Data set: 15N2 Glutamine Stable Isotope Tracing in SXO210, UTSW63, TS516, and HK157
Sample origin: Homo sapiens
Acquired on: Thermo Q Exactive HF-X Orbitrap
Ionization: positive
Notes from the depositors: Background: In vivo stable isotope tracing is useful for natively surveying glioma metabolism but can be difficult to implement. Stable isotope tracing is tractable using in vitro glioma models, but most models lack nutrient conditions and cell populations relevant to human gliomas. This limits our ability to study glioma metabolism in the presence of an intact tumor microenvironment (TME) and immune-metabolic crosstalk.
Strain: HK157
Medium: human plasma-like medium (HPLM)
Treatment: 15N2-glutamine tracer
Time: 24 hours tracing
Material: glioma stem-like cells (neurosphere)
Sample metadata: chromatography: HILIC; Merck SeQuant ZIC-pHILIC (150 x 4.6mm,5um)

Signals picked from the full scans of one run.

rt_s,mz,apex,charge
112,151.096,1.7e6,1
112,168.122,6.5e5,-
113,173.078,8.7e5,1
115,226.180,5.0e6,1
115,75.055,3.9e6,-
115,244.190,2.2e6,1
115,83.060,2.0e6,-
115,309.125,1.3e6,-
115,266.172,1.0e6,1
115,282.145,3.9e5,1
116,198.185,4.3e5,-
120,114.091,1.1e6,-
121,75.055,4.0e6,1
121,89.071,3.6e6,1
121,305.302,3.6e6,-
122,88.075,2.0e6,-
122,131.081,1.6e6,-
122,212.164,4.0e5,-
123,206.138,3.5e6,1
123,275.195,4.0e5,-
124,123.055,1.9e7,1
127,123.055,2.6e7,1
128,75.055,3.7e6,-
131,298.095,4.8e5,-
134,75.055,3.7e6,-
138,75.055,4.5e6,-
138,141.113,2.3e6,-
138,83.060,1.9e6,-
138,118.086,9.5e5,-
140,171.148,6.0e5,-
142,89.071,1.6e6,-
145,130.159,1.6e6,-
148,83.060,1.9e6,-
149,231.062,2.9e6,-
149,136.021,7.1e5,-
150,393.172,5.5e6,1
152,130.159,1.8e6,-
152,171.149,5.2e5,-
155,231.062,3.0e6,-
157,75.055,3.5e6,-
159,75.055,3.4e6,-
162,141.113,2.1e6,-
163,171.149,5.6e5,-
165,83.060,2.2e6,-
165,75.055,1.8e6,-
169,141.113,2.4e6,-
169,170.081,1.7e6,-
169,88.076,1.6e6,-
169,88.112,5.6e5,-
169,122.081,4.4e5,-
170,89.071,1.5e6,-
171,75.055,2.2e6,-
171,130.159,2.0e6,-
175,170.081,2.3e6,1
181,75.055,3.4e6,-
182,89.071,1.5e6,-
183,75.055,3.4e6,-
183,171.112,3.8e5,-
184,75.055,3.2e6,-
189,75.055,3.4e6,-
191,122.081,4.5e5,-
193,198.079,4.2e5,1
195,171.149,5.9e5,-
196,118.086,1.2e6,-
199,212.095,4.4e6,-
199,75.055,3.7e6,-
199,231.062,3.5e6,-
199,141.113,2.3e6,-
199,114.091,1.1e6,-
202,75.055,3.3e6,-
203,134.081,1.9e6,1
204,83.060,2.0e6,-
204,88.112,6.0e5,-
204,171.149,5.2e5,-
207,75.055,3.3e6,-
209,89.071,1.7e6,-
210,130.159,1.8e6,-
216,83.060,2.0e6,-
218,75.055,3.5e6,1
220,141.113,2.5e6,-
222,75.055,3.7e6,1
222,89.071,1.7e6,-
222,88.076,1.3e6,-
225,153.063,3.9e5,-
226,171.149,5.5e5,-
233,130.159,1.8e6,-
234,75.055,2.8e6,-
236,89.071,1.6e6,-
238,75.055,2.8e6,-
239,89.071,1.6e6,-
242,75.055,2.6e6,-
243,118.122,4.4e6,1
244,83.060,1.8e6,-
244,89.071,1.7e6,-
244,130.159,1.7e6,-
244,118.086,1.2e6,-
244,86.096,6.9e5,1
245,75.055,2.8e6,-
245,171.149,5.2e5,-
245,101.071,4.4e5,1
245,170.128,3.8e5,-
247,75.055,2.4e6,-
247,88.076,8.7e5,-
250,130.159,1.6e6,-
250,118.086,1.4e6,-
250,230.247,7.4e5,-
250,153.063,4.2e5,-
251,246.169,8.2e5,1
252,171.149,5.5e5,-
253,102.128,6.9e5,-
254,83.060,1.6e6,-
258,75.055,2.2e6,-
258,171.112,4.9e5,-
260,75.055,2.4e6,-
263,136.062,1.5e6,1
263,170.128,5.5e5,-
266,134.117,5.5e6,1
266,268.103,1.3e6,1
266,86.096,4.9e5,1
266,269.100,3.8e5,1
269,88.075,6.9e5,-
270,118.086,1.8e6,-
270,114.066,1.3e6,-
272,114.091,4.4e5,-
273,232.154,3.3e6,1
273,210.109,5.1e5,1
273,170.117,3.4e5,1
277,114.066,3.9e7,1
277,115.069,1.4e6,1
277,136.048,1.1e6,1
277,152.022,7.9e5,-
277,170.128,7.8e5,-
277,227.124,7.7e5,1
280,102.128,1.9e6,-
280,75.055,1.7e6,-
284,222.115,9.4e6,1
284,102.128,2.0e6,-
284,244.097,1.4e6,1
284,89.071,1.3e6,-
284,253.044,1.1e6,1
284,114.091,5.0e5,-
285,118.086,2.2e6,-
285,269.018,1.7e6,1
285,260.071,1.4e6,1
285,122.081,3.6e5,-
286,130.159,5.4e6,-
286,171.112,4.7e5,-
287,141.113,1.3e6,-
287,210.133,4.0e5,-
287,128.953,3.4e5,-
288,291.048,3.4e5,1
294,130.159,8.3e6,1
295,75.055,1.1e6,-
295,88.112,3.9e5,-
297,137.046,1.6e6,1
298,146.027,1.5e6,1
298,189.073,6.0e5,1
298,159.027,4.9e5,-
299,102.128,2.2e6,-
300,78.955,3.8e5,-
301,170.128,1.6e6,-
301,218.138,4.2e5,1
302,130.159,5.5e6,-
307,234.076,5.6e5,-
308,102.128,2.2e6,-
308,171.149,6.5e5,-
310,157.133,3.7e5,-
311,198.160,5.1e5,1
312,144.927,1.7e6,-
312,118.122,1.0e6,-
313,114.091,4.2e5,-
317,112.050,4.1e6,1
317,88.112,5.7e5,-
318,88.075,4.7e5,-
319,83.060,1.4e6,-
320,78.955,5.0e5,-
321,157.133,4.3e6,1
322,144.927,2.4e6,-
325,88.112,2.7e6,1
325,94.929,3.5e5,-
326,160.901,1.5e6,-
326,78.955,5.1e5,-
327,75.055,6.0e5,-
327,74.096,5.2e5,-
327,184.144,4.2e5,1
328,118.086,2.4e6,-
329,120.081,3.1e6,1
329,78.955,5.5e5,-
329,88.075,4.5e5,-
332,166.086,6.8e6,1
332,120.081,4.6e6,1
332,103.054,3.9e5,1
335,118.086,1.9e7,-
335,74.096,8.3e5,-
336,132.102,3.5e6,-
336,111.091,9.9e5,1
338,170.129,1.0e7,1
338,83.060,1.4e6,-
338,140.068,1.0e6,1
339,118.086,6.4e7,1
